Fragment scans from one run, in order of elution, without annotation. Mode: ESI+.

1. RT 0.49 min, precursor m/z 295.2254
59.064  76 | 79.052  59 | 116.969  424 | 121.103  109 | 123.079  73 | 134.982  77 | 158.907  83 | 162.078  126 | 195.036  1000 | 195.062  139
221.125  197 | 225.111  149 | 237.079  568 | 237.090  484 | 253.091  237 | 277.219  992 | 278.185  55

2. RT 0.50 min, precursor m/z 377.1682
124.083  71 | 197.084  59 | 256.963  1000 | 257.108  51 | 286.992  72 | 317.016  264

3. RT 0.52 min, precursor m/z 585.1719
195.036  38 | 197.039  31 | 255.107  26 | 297.124  38 | 298.127  94 | 299.141  348 | 345.014  20 | 355.064  20 | 355.082  20 | 371.052  21
381.091  106 | 423.093  160 | 463.216  59 | 463.226  39 | 525.050  37 | 583.431  39 | 585.175  1000

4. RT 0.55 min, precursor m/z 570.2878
116.969  156 | 195.036  1000 | 570.289  649

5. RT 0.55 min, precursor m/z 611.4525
219.175  337 | 376.260  574 | 611.454  1000

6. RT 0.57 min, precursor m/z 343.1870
57.080  54 | 85.030  442 | 86.032  75 | 98.987  89 | 105.036  18 | 143.008  43 | 199.068  51 | 223.096  27 | 243.101  307 | 284.191  121
343.188  1000

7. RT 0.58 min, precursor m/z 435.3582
59.064  131 | 117.011  47 | 165.032  115 | 183.043  158 | 229.003  330 | 302.186  74 | 376.259  1000 | 379.110  84

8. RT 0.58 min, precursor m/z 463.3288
88.080  111 | 116.968  57 | 195.034  119 | 289.215  67 | 302.188  68 | 376.261  1000 | 427.326  68 | 463.324  872

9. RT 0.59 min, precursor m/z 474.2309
414.207  1000 | 474.225  321

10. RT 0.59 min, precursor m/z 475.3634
100.114  84 | 256.968  64 | 355.076  27 | 376.260  637 | 415.207  297 | 416.218  55 | 434.168  30 | 439.318  34 | 457.334  31 | 475.365  1000

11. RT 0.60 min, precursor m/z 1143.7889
376.259  565 | 393.286  971 | 751.511  290 | 768.537  1000 | 1143.791  256

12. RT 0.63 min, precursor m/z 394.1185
293.194  44 | 303.190  52 | 376.260  374 | 377.263  1000

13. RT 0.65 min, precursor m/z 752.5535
376.259  997 | 377.263  1000

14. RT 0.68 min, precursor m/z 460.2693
119.088  518 | 135.080  187 | 135.095  52 | 195.034  31 | 281.137  33 | 331.136  81 | 358.956  63 | 387.196  98 | 415.212  633 | 442.109  93
460.269  1000

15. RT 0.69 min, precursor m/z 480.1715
116.969  213 | 195.036  1000 | 201.051  55 | 286.147  106 | 351.032  84 | 398.234  74 | 407.102  239 | 419.947  53 | 427.313  66 | 445.335  41
463.170  324 | 480.173  147

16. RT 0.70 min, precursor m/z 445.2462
59.065  328 | 163.113  17 | 195.037  41 | 253.193  68 | 253.199  14 | 271.206  94 | 271.216  15 | 445.247  1000

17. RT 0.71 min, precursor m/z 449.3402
74.099  128 | 99.045  59 | 116.971  278 | 147.119  72 | 181.009  80 | 195.033  470 | 217.016  131 | 255.002  47 | 273.220  98 | 274.266  98
275.225  98 | 277.035  148 | 279.063  50 | 312.173  140 | 329.068  215 | 335.968  54 | 337.005  54 | 337.032  672 | 345.178  165 | 376.260  787
388.963  117 | 393.089  1000 | 393.116  1000 | 413.248  241 | 431.315  863

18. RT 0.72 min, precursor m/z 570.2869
116.969  139 | 195.036  1000 | 570.288  817

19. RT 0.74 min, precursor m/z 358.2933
71.088  10 | 85.031  140 | 129.082  11 | 154.932  12 | 172.941  23 | 197.191  41 | 256.964  234 | 274.983  10 | 279.235  26 | 299.224  86
305.249  10 | 341.101  21 | 358.297  1000

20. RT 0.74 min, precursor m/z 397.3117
95.091  39 | 119.083  16 | 119.097  33 | 149.021  133 | 150.024  37 | 159.115  25 | 173.129  13 | 175.018  127 | 201.030  14 | 203.137  43
250.078  32 | 255.210  32 | 277.027  67 | 319.196  72 | 336.991  37 | 337.199  111 | 337.216  37 | 379.235  147 | 380.224  59 | 380.266  197
397.309  1000

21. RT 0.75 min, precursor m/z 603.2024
217.018  127 | 409.174  1000 | 409.213  66 | 603.199  80 | 603.211  511

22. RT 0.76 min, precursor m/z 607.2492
181.025  47 | 276.040  43 | 369.183  87 | 488.112  43 | 534.189  40 | 547.100  127 | 590.228  1000 | 607.254  174

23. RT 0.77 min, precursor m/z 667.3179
158.973  21 | 195.034  140 | 275.039  238 | 376.254  285 | 607.110  49 | 667.316  1000

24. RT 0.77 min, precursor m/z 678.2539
129.079  73 | 158.974  73 | 275.037  688 | 279.032  54 | 292.067  50 | 306.087  51 | 310.077  68 | 331.129  100 | 331.144  59 | 387.195  317
484.120  433 | 484.208  85 | 678.246  1000

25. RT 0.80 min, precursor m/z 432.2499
116.966  260 | 134.976  37 | 175.014  134 | 195.037  698 | 196.040  359 | 208.952  116 | 237.083  362 | 237.103  49 | 238.087  854 | 275.064  80
330.952  97 | 331.131  462 | 387.190  663 | 387.202  442 | 390.975  845 | 391.146  159 | 391.167  476 | 415.208  261 | 432.248  1000

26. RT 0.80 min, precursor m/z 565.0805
195.035  272 | 268.949  54 | 329.008  162 | 371.054  1000 | 565.085  144

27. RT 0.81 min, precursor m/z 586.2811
116.968  161 | 134.979  42 | 195.036  1000 | 392.255  83 | 545.165  66 | 586.278  966

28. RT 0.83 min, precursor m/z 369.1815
83.053  213 | 161.020  42 | 175.016  78 | 227.046  139 | 257.057  220 | 313.123  1000 | 369.185  900

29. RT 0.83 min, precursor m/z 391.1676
116.967  123 | 116.983  28 | 117.969  62 | 134.979  31 | 149.022  16 | 179.045  23 | 195.036  345 | 196.038  223 | 197.043  292 | 331.055  120
373.056  178 | 391.168  1000

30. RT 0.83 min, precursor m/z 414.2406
83.056  48 | 115.080  49 | 175.018  52 | 201.053  37 | 313.118  187 | 313.133  47 | 369.179  76 | 369.190  25 | 372.946  51 | 414.241  1000

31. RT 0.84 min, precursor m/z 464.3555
165.031  60 | 241.061  68 | 297.121  57 | 353.187  207 | 391.134  43 | 447.206  1000 | 447.239  79

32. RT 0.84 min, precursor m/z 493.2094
117.013  44 | 165.030  79 | 175.014  98 | 275.069  44 | 331.134  283 | 377.088  195 | 377.102  112 | 387.195  198 | 395.100  412 | 433.149  205
451.166  1000 | 493.214  633

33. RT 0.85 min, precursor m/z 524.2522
331.133  162 | 377.092  50 | 387.195  124 | 395.106  143 | 433.156  92 | 451.164  1000 | 507.226  105 | 524.254  104

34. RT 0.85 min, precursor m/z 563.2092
116.968  165 | 116.980  50 | 195.036  1000 | 195.057  119 | 201.048  66 | 563.213  257

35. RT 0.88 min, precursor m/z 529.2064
409.179  211 | 473.145  1000 | 529.209  284

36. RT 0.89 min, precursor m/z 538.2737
116.969  67 | 134.983  90 | 195.038  1000 | 196.040  187 | 451.165  211 | 451.187  41 | 461.182  124 | 493.200  64

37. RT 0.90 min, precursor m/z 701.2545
116.968  51 | 195.036  625 | 451.163  88 | 645.192  135 | 701.255  1000

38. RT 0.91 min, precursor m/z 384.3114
81.077  14 | 85.030  86 | 147.116  18 | 247.072  12 | 307.128  27 | 313.262  54 | 322.090  41 | 331.263  148 | 349.271  175 | 367.278  88
384.314  1000

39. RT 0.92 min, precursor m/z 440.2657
57.075  41 | 71.095  297 | 113.134  86 | 180.981  1000 | 198.992  601 | 311.116  584 | 355.113  613 | 423.243  597 | 440.271  447

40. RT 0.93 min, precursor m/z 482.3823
116.970  167 | 175.013  68 | 195.036  1000 | 196.045  41 | 297.226  51 | 301.248  51 | 369.050  70 | 387.342  43 | 401.336  88 | 411.327  149
419.318  135 | 425.117  121 | 426.116  361 | 426.140  45 | 429.339  326 | 447.352  235 | 465.349  95

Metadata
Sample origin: Homo sapiens
Material: plasma
Method: QTOF positive mode
Data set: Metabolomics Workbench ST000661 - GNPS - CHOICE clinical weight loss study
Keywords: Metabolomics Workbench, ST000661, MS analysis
